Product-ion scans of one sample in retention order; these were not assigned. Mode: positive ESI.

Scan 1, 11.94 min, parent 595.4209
Minor (10-30%): 111.0384; 186.1209; 226.9489; 270.2501; 282.3304; 284.9101; 293.2808; 297.1239; 309.3176; 361.1679; 362.9302; 450.5039; 533.5765; 592.3170 | Major (30-70%): 294.9360; 526.3245 | Dominant (above 70% of base peak): 525.2899; 593.5105

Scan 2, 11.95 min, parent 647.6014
Trace (below 10%): 198.9568; 226.9488; 303.2678; 306.2847; 321.2790; 322.2867; 334.2805; 352.2923; 601.5524 | Minor (10-30%): 278.2566; 305.2804; 319.2632; 333.2756; 347.2933; 348.2992; 351.2857 | Major (30-70%): 277.2517 | Dominant (above 70% of base peak): 304.2742

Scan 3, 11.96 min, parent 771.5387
Minor (10-30%): 77.0567; 149.0770; 158.9659; 217.1187; 522.6067; 634.8713; 657.3459; 768.5320; 769.5875; 769.7319 | Major (30-70%): 227.9561; 362.9264; 430.9122; 498.9020; 566.8908; 768.7343 | Dominant (above 70% of base peak): 108.0811; 226.9521

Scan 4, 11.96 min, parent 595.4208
Minor (10-30%): 158.9660; 163.1492; 184.8848; 226.9541; 228.1338; 271.0789; 336.7523; 424.3203; 431.8923; 479.5407; 506.2053; 521.5927; 526.2886; 547.2722; 566.4485; 593.4358 | Dominant (above 70% of base peak): 525.2889; 593.5142

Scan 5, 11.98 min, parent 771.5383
Minor (10-30%): 108.0821; 129.9872; 146.1559; 158.9892; 227.9498; 294.9396; 340.1746; 362.9268; 458.2898; 622.4370; 634.8690; 768.7368; 769.4114 | Major (30-70%): 158.9646; 430.9094; 498.8983; 566.8928 | Dominant (above 70% of base peak): 226.9520

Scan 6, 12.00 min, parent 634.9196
Minor (10-30%): 154.0694; 213.1106; 227.9517; 228.9572; 294.9408; 303.1428; 309.1630; 374.0709; 402.0605; 430.9147; 431.9138; 632.4306; 632.5204; 633.2790 | Major (30-70%): 569.3164 | Dominant (above 70% of base peak): 158.9631; 226.9503; 362.9259

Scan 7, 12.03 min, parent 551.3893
Minor (10-30%): 199.1325; 258.3119; 285.3068; 296.2450; 345.1990; 362.3156; 465.3379; 473.5740; 485.8706; 534.6524; 535.6469; 548.7167; 549.4269; 549.5811 | Major (30-70%): 481.3470; 482.3577 | Dominant (above 70% of base peak): 284.3116; 548.5999

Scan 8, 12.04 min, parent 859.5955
Major (30-70%): 192.9910; 243.0530; 243.9803; 273.9562; 441.3799; 523.7242; 531.3254; 579.3163; 587.5576; 855.3622; 855.8439; 856.3592; 856.9178; 857.3679; 857.6418; 857.7830 | Dominant (above 70% of base peak): 226.9907; 857.8453

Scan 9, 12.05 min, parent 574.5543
Major (30-70%): 151.1593; 165.0548; 173.1077; 195.1342; 263.1161; 277.1571; 282.3269; 349.2413; 405.2287; 415.2172; 438.8715; 441.0714; 515.3503; 541.4478; 572.4913; 574.5551 | Dominant (above 70% of base peak): 571.4125; 572.6753

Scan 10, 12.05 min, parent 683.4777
Major (30-70%): 159.1887; 194.2344; 216.9991; 311.3473; 344.3048; 421.2899; 443.3864; 490.7082; 498.9959; 601.4241; 643.6765; 681.5938; 683.4730 | Dominant (above 70% of base peak): 226.9972; 613.4544; 614.4474; 664.5768; 681.5611

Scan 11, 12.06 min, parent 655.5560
Major (30-70%): 152.0022; 263.2097; 304.3496; 309.2684; 311.9868; 317.0375; 317.2147; 362.9979; 385.2474; 431.3575; 481.3277; 510.6533; 519.3112; 523.5740; 523.6560; 653.5316 | Dominant (above 70% of base peak): 226.9949; 243.1368

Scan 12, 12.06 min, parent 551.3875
Minor (10-30%): 112.1412; 170.1459; 209.0894; 259.1667; 268.3197; 281.9926; 285.3110; 320.9439; 467.2332; 477.3626; 482.3495; 503.3399; 549.4343; 549.5078 | Major (30-70%): 481.3456; 548.5967; 549.5919 | Dominant (above 70% of base peak): 284.3085

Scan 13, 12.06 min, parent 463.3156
Major (30-70%): 107.9843; 139.0996; 149.0502; 158.9913; 166.1122; 276.2471; 293.0782; 335.2146; 394.2851; 419.4024; 420.3876; 430.4238; 460.3199; 461.2473; 461.3009; 461.4056 | Dominant (above 70% of base peak): 226.9913; 393.2789

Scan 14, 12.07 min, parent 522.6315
Minor (10-30%): 177.1112; 256.2267; 307.2292; 312.2857; 317.9316; 393.2411; 394.2520; 426.2087; 431.2728; 455.3182; 506.4906; 519.2994; 519.8189; 520.8393 | Major (30-70%): 270.3156; 284.2577; 519.5674 | Dominant (above 70% of base peak): 520.5741

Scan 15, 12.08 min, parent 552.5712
Trace (below 10%): 144.1497; 210.2194; 218.9262; 243.1208; 449.2729; 483.2684; 534.5255 | Minor (10-30%): 123.0925; 254.2872; 268.2581; 286.2617; 466.2520; 549.4894; 550.5908 | Major (30-70%): 285.2617; 550.5020 | Dominant (above 70% of base peak): 284.2583; 550.6285

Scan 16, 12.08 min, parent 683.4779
Major (30-70%): 158.9647; 214.1122; 259.1849; 265.9630; 271.9844; 303.1132; 340.9068; 394.8805; 413.3413; 419.2387; 464.9766; 481.2862; 496.2770; 613.3378; 650.3908; 681.3925 | Dominant (above 70% of base peak): 209.0467; 681.4290

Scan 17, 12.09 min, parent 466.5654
Minor (10-30%): 197.9815; 226.9566; 270.3165; 328.1068; 357.1451; 365.0712; 414.1549; 464.4747 | Major (30-70%): 129.9889; 150.1312; 158.9659; 362.9298; 419.4161; 458.8264; 463.3078; 464.3011 | Dominant (above 70% of base peak): 265.9684; 463.7821

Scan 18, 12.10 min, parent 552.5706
Trace (below 10%): 146.8428; 266.2915; 285.1862; 342.3307; 383.6825; 405.3529; 492.5549; 518.8425; 549.5826; 550.4974 | Minor (10-30%): 129.9911; 282.3223; 285.2625; 481.2684; 534.5233; 549.5054 | Major (30-70%): 550.6268 | Dominant (above 70% of base peak): 284.2584

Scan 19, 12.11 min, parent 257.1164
Major (30-70%): 167.0872; 175.9476; 238.1146; 255.1763 | Dominant (above 70% of base peak): 113.0546; 129.9888; 190.0514; 212.1394; 235.0903; 239.1506; 240.1302; 255.1318

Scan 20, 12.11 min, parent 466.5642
Minor (10-30%): 129.9911; 189.0459; 200.0972; 243.1184; 260.9304; 427.2784 | Major (30-70%): 133.0836; 226.9548; 244.9681; 359.2124; 366.4029; 380.9044; 408.1825; 463.2900; 464.1826 | Dominant (above 70% of base peak): 265.9671; 463.7812; 464.2995

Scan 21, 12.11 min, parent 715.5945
Minor (10-30%): 515.8905; 606.6823; 618.5032; 651.2431; 712.5845 | Major (30-70%): 111.1205; 175.9529; 226.9521; 255.2367; 349.2040; 379.9133; 393.2210; 461.2974; 712.4288; 712.9987; 713.4404; 713.6323 | Dominant (above 70% of base peak): 713.5694

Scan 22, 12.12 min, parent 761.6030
Major (30-70%): 209.0394; 219.0601; 271.1364; 304.2034; 336.7213; 355.0921; 465.2180; 482.2700; 486.9047; 716.7614; 727.1828; 757.5747; 758.4706; 759.4489; 759.5603 | Dominant (above 70% of base peak): 158.9633; 226.9503; 759.6080

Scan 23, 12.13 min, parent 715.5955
Major (30-70%): 108.0803; 211.1653; 256.2394; 304.2693; 335.1857; 379.9162; 392.9503; 401.9361; 410.2209; 469.3217; 575.5326; 615.3459; 630.3243; 713.4476; 713.5727 | Dominant (above 70% of base peak): 158.9627; 226.9556; 712.4327

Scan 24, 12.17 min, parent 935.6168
Major (30-70%): 283.2580; 362.9253; 478.2368; 493.2237; 504.2525; 534.2200; 534.2594; 535.2680; 537.2421; 565.2454; 579.2676; 580.2568; 625.2499; 740.5433; 779.5800; 780.5824; 933.5753 | Dominant (above 70% of base peak): 226.9505

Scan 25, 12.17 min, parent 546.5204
Major (30-70%): 197.0909; 199.0935; 211.0961; 270.9728; 298.3386; 379.8466; 420.2616; 420.2902; 463.7687; 482.2655; 504.2527; 510.3349; 543.3832; 543.4156; 544.3577 | Dominant (above 70% of base peak): 226.9446; 481.2607; 544.5397

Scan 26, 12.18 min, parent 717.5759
Minor (10-30%): 107.9707; 129.9881; 154.0569; 225.1936; 339.1543; 456.8563; 546.5049; 583.9229; 617.5401; 648.5559; 681.4689; 714.5553; 714.5715 | Major (30-70%): 158.9642; 226.9504; 649.4330; 715.4213 | Dominant (above 70% of base peak): 715.5467

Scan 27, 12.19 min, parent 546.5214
Major (30-70%): 133.0878; 177.1237; 222.9630; 226.9535; 284.1077; 284.9099; 347.2249; 417.2532; 442.3007; 451.2390; 481.2589; 490.3419; 507.2927; 512.3207; 544.3080; 544.5283 | Dominant (above 70% of base peak): 377.1327; 503.2397

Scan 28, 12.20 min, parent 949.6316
Major (30-70%): 158.9648; 265.9590; 469.9162; 501.2169; 517.2584; 518.2725; 534.2610; 563.2718; 620.3071; 621.2601; 689.3052; 707.3136; 708.3094; 903.5890; 946.6852; 947.5823; 947.7189 | Dominant (above 70% of base peak): 226.9489

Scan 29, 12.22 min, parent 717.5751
Minor (10-30%): 158.9634; 243.9468; 301.2183; 359.2566; 379.9251; 430.9154; 467.3637; 469.3577; 498.9020; 583.8882; 615.4958; 649.4548; 713.5734; 714.4550; 714.5867; 715.4098 | Major (30-70%): 226.9500 | Dominant (above 70% of base peak): 715.5500

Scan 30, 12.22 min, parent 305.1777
Major (30-70%): 91.0588; 149.0208; 187.1076; 246.0801; 278.2182; 303.1709 | Dominant (above 70% of base peak): 303.1038; 303.1347

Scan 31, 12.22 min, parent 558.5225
Major (30-70%): 173.0790; 216.9201; 218.9194; 226.9574; 240.2344; 261.1354; 265.9651; 319.1344; 343.1836; 354.9620; 423.9340; 475.1830; 488.3212; 496.2555; 514.4127; 517.5045 | Dominant (above 70% of base peak): 270.9767; 515.3165

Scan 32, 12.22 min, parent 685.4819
Trace (below 10%): 135.1088; 136.1146; 149.0985; 231.0883; 313.2779; 325.0702; 347.1693; 364.2375; 466.5466; 481.0922; 537.9336; 634.8828; 683.0422; 683.6276 | Minor (10-30%): 216.9276; 226.9523; 683.5516 | Dominant (above 70% of base peak): 683.4338

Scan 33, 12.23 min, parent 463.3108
Major (30-70%): 149.0264; 158.9641; 242.2884; 275.1646; 292.0721; 312.3311; 325.0666; 326.8738; 343.1541; 408.1732; 415.1826; 417.3227; 423.2337; 461.0158; 461.2838; 461.3618 | Dominant (above 70% of base peak): 226.9518; 393.2097

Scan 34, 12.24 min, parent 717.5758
Minor (10-30%): 200.1505; 272.1866; 337.3017; 409.8285; 464.3376; 535.3516; 559.3856; 567.0370; 636.5407; 669.7309; 713.7095 | Major (30-70%): 158.9907; 430.9939; 447.9845; 489.4211; 583.9816 | Dominant (above 70% of base peak): 226.9902; 715.6778

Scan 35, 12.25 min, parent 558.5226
Major (30-70%): 243.0311; 266.0130; 300.2592; 334.3439; 352.9626; 354.9546; 393.2866; 419.0131; 420.9639; 431.1916; 457.3651; 469.3103; 529.4003; 544.5637; 554.9979; 556.5743 | Dominant (above 70% of base peak): 216.9608; 226.9959

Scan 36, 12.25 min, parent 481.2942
Minor (10-30%): 209.9852; 258.3236; 331.2506; 345.9682; 346.8461; 349.0438; 363.6803; 397.2790; 411.8051; 479.3201; 479.3434 | Major (30-70%): 105.0103; 149.0548; 247.2595; 395.9631; 421.3711; 442.3819 | Dominant (above 70% of base peak): 441.3794

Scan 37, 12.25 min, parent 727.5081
Trace (below 10%): 349.0661; 351.2112; 701.9178; 725.0900 | Minor (10-30%): 211.0909; 226.9913; 466.9057; 507.4556; 576.5693; 657.5001; 687.5664; 687.6596; 724.6412; 724.7446; 725.6685; 725.7146 | Major (30-70%): 686.5602 | Dominant (above 70% of base peak): 685.5598

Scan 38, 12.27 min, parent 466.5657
Major (30-70%): 150.0553; 158.9941; 172.1478; 201.1345; 259.1601; 266.0127; 378.2770; 382.7298; 397.1841; 427.3652; 444.3920; 463.4249; 464.3173; 464.5202 | Dominant (above 70% of base peak): 226.9911; 463.3540; 463.3814; 464.3854

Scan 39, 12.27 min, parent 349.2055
Major (30-70%): 261.1825; 274.1900; 297.3627; 303.2498; 332.2440; 347.3189 | Dominant (above 70% of base peak): 347.2020; 347.2395

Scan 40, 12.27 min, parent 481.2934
Major (30-70%): 127.0539; 187.0897; 202.0755; 207.1342; 243.9878; 249.1441; 258.3182; 276.9884; 287.1223; 344.8255; 346.9946; 369.3232; 411.3087; 442.3939 | Dominant (above 70% of base peak): 107.9822; 305.1451; 441.3758; 479.5303

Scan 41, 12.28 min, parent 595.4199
Minor (10-30%): 169.1581; 227.1594; 259.1089; 283.2404; 306.3770; 361.1761; 430.9894; 433.7663; 469.3217; 525.5748; 562.4215; 592.4796; 592.6402 | Major (30-70%): 226.9951; 362.9955; 526.3971; 593.4833 | Dominant (above 70% of base peak): 525.3849

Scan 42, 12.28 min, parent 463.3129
Major (30-70%): 127.1346; 149.0488; 266.0164; 329.1244; 336.2099; 342.1808; 351.2189; 363.0091; 375.3255; 379.1988; 403.3797; 411.3935; 449.8670; 452.0690; 461.3683 | Dominant (above 70% of base peak): 158.9953; 226.9900; 461.3979

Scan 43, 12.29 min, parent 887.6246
Minor (10-30%): 166.0672; 278.2763; 313.2169; 363.0128; 470.0181; 621.4204; 749.7077; 884.8750; 885.8644 | Major (30-70%): 449.3903; 473.3387; 533.3696; 549.3775; 575.3951; 613.4386; 815.7122; 885.7485 | Dominant (above 70% of base peak): 227.0028

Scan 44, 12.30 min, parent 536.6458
Major (30-70%): 157.1126; 262.3133; 281.1174; 316.7208; 334.0329; 374.7592; 396.2653; 397.4111; 399.3019; 408.3365; 470.0368; 471.9108; 504.5142; 518.6028; 533.5900 | Dominant (above 70% of base peak): 175.1257; 266.0249; 533.4906

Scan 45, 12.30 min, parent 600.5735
Major (30-70%): 134.9992; 158.9994; 185.9333; 261.1833; 343.3024; 414.1889; 415.3400; 431.0164; 499.0306; 532.1152; 557.5902; 597.6589; 599.0483; 600.5672 | Dominant (above 70% of base peak): 227.0046; 363.0123; 597.5253; 598.5395

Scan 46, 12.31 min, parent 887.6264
Major (30-70%): 402.1192; 459.4302; 466.7597; 541.5121; 559.5247; 567.1354; 576.5289; 633.6030; 810.9229; 827.9325; 828.9400; 885.1003; 885.7382; 885.9573; 886.0758 | Dominant (above 70% of base peak): 227.0563; 467.7519; 593.5496

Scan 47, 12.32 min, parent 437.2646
Minor (10-30%): 174.1637 | Major (30-70%): 124.1449; 165.1243; 184.9758; 197.1573; 198.2152; 209.2519; 228.0553; 235.0061; 244.0596; 251.1569; 268.1898; 322.0300; 371.3303; 404.4376; 435.4147; 435.4851 | Dominant (above 70% of base peak): 434.4879

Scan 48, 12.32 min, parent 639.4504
Major (30-70%): 95.1260; 150.1951; 156.0421; 157.1580; 227.0561; 229.2382; 257.2500; 317.3146; 362.4442; 427.4240; 490.1277; 510.8240; 635.8018; 636.6870; 637.6430; 637.8040 | Dominant (above 70% of base peak): 569.5784; 637.6984

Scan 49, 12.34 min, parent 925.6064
Minor (10-30%): 227.0540; 244.0534; 363.0946; 527.4615; 539.4829; 542.4958; 543.4755; 597.5189; 639.5806; 642.5951; 657.8346; 682.5940; 684.6006; 684.9882; 907.9581; 909.0552; 922.4288 | Dominant (above 70% of base peak): 683.5935

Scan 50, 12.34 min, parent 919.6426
Minor (10-30%): 537.4948; 564.5305; 581.5392; 609.5919 | Major (30-70%): 159.0341; 227.0550; 534.4857; 562.5349; 563.5533; 622.5676; 640.5842; 642.5944; 671.7795; 683.5989; 689.8111; 917.9965 | Dominant (above 70% of base peak): 641.5912; 918.1176

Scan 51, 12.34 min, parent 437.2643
Minor (10-30%): 375.4413; 393.4751 | Major (30-70%): 184.9750; 227.0545; 233.0837; 234.2155; 245.0361; 255.2862; 266.0903; 301.3060; 325.3556; 367.2942; 376.4216; 377.3954; 434.4177; 434.4854 | Dominant (above 70% of base peak): 435.4814

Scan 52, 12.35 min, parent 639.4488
Major (30-70%): 122.1542; 266.0791; 470.1381; 491.0781; 507.1620; 584.1727; 635.7642; 635.8093 | Dominant (above 70% of base peak): 136.1700; 159.0345; 227.0628; 402.1216; 402.4529; 520.8154; 569.5904; 570.5729; 637.6090; 637.6664

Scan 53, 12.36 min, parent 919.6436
Minor (10-30%): 227.0038; 564.4164; 581.4094; 609.4153; 621.4351; 622.4316; 640.4361; 641.4429; 917.7908 | Major (30-70%): 476.3537; 477.3618; 503.3615; 535.3775; 536.3718; 563.4128; 683.4391; 917.9185 | Dominant (above 70% of base peak): 562.4074

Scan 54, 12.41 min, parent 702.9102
Trace (below 10%): 90.9961; 290.3331; 444.3849; 500.0291; 568.9644; 635.0251; 643.5482 | Minor (10-30%): 122.1267; 432.0144; 566.6061; 567.0242; 699.5797; 699.7309 | Major (30-70%): 159.0028; 227.0052; 363.0085; 499.0149 | Dominant (above 70% of base peak): 431.0149

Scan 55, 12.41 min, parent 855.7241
Minor (10-30%): 150.1655; 313.3543; 345.0727; 575.5919; 588.6025 | Major (30-70%): 109.1304; 291.2563; 292.2608; 303.2345; 365.3449; 431.0037; 547.6066; 584.0067; 598.5497; 599.5641; 795.0929 | Dominant (above 70% of base peak): 227.0025; 853.8532

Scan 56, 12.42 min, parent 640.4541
Major (30-70%): 172.1544; 266.0270; 273.2725; 284.3281; 306.3791; 332.3956; 365.0115; 388.4479; 405.0494; 435.0380; 466.4446; 545.7729; 638.4991 | Dominant (above 70% of base peak): 227.0003; 311.3712; 569.4532; 638.7609; 638.8328

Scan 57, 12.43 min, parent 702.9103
Trace (below 10%): 221.2324; 262.2417; 326.9735; 364.0083; 432.0211; 500.0281; 574.6334; 684.7461; 699.6272; 699.7156 | Minor (10-30%): 271.1429; 499.0212; 568.0190 | Major (30-70%): 159.0011; 363.0099; 567.0227 | Dominant (above 70% of base peak): 227.0043; 431.0144

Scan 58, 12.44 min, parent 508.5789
Major (30-70%): 159.0038; 172.1547; 215.1704; 243.1839; 244.0004; 256.3192; 266.0404; 347.2320; 381.2177; 422.3383; 453.8869; 459.3316; 505.2573; 505.4680; 505.5795 | Dominant (above 70% of base peak): 437.3350; 441.4001; 442.4042

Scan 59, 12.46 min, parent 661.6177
Trace (below 10%): 226.9518; 319.2602; 334.2826; 336.2931; 352.2886; 381.3012; 591.4966; 592.4971; 617.5788; 658.3663; 659.3610 | Minor (10-30%): 333.2783; 335.2932; 351.2895; 615.5668 | Major (30-70%): 303.2661; 305.2764 | Dominant (above 70% of base peak): 304.2742

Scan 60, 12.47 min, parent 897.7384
Trace (below 10%): 216.9250; 357.1968; 459.2122; 467.5444; 503.2406; 593.2784; 601.2985; 625.3143; 871.5407 | Minor (10-30%): 226.9514; 466.5341; 473.2372; 547.2684; 576.2759; 662.3098 | Major (30-70%): 515.2462 | Dominant (above 70% of base peak): 575.2665; 661.3018

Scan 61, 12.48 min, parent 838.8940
Trace (below 10%): 294.9339; 321.1671; 635.8630; 662.5782; 799.6995 | Minor (10-30%): 200.9455; 322.1734; 362.9227; 430.9125; 566.8890; 613.4005; 634.8758; 702.9296; 770.8536; 771.4897; 835.6022 | Major (30-70%): 702.8651 | Dominant (above 70% of base peak): 226.9502

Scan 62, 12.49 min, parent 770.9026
Trace (below 10%): 496.9065; 515.2364; 635.8758; 661.5643; 662.5797; 768.7288 | Minor (10-30%): 129.9882; 158.9661; 304.2628; 430.9135; 566.8851; 634.8728; 702.3968; 702.8660; 768.5880 | Major (30-70%): 362.9227; 498.8959 | Dominant (above 70% of base peak): 226.9508

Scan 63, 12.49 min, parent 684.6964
Major (30-70%): 136.1109; 165.0170; 197.0714; 226.9484; 277.1830; 297.2947; 357.3724; 421.2374; 447.9072; 466.5301; 498.9181; 503.9089; 544.4091; 613.3666; 653.3696; 663.1008; 681.4166 | Dominant (above 70% of base peak): 158.9606

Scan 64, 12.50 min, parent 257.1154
Dominant (above 70% of base peak): 173.1180; 191.0256; 203.0894; 225.1370; 255.1461

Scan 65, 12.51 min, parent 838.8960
Trace (below 10%): 173.0850; 196.0228; 204.1803; 265.9619; 294.9348; 470.9283; 498.9037; 631.8760; 769.5275; 771.4906; 809.5455 | Minor (10-30%): 158.9661; 566.8909; 634.8831 | Major (30-70%): 362.9236; 430.9147; 702.8668 | Dominant (above 70% of base peak): 226.9514

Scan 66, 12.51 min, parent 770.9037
Minor (10-30%): 130.1548; 181.0410; 329.1732; 363.9233; 487.2495; 515.2509; 517.2679; 533.2584; 601.5154; 634.8752; 702.8751; 768.7067 | Major (30-70%): 158.9637; 362.9236; 430.9160; 498.9079; 566.8886 | Dominant (above 70% of base peak): 226.9515

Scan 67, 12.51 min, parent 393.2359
Minor (10-30%): 325.0701; 378.2003 | Major (30-70%): 158.9610; 189.1000; 221.8500; 327.2301; 391.1193; 391.1991; 391.3318 | Dominant (above 70% of base peak): 226.9494

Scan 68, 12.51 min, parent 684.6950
Major (30-70%): 158.8938; 158.9615; 209.0372; 230.9310; 346.8059; 362.9273; 447.9055; 517.4592; 537.6613; 616.8641; 617.5174; 666.5603; 678.2896; 681.5587; 682.4272 | Dominant (above 70% of base peak): 150.1232; 226.9500; 614.3413

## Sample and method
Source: Cyanobacteria
Instrument: maXis
Preparation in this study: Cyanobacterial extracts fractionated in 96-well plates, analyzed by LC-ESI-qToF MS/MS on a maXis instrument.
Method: LC-ESI-qToF MS/MS, maXis
Title: Cyanobacteria
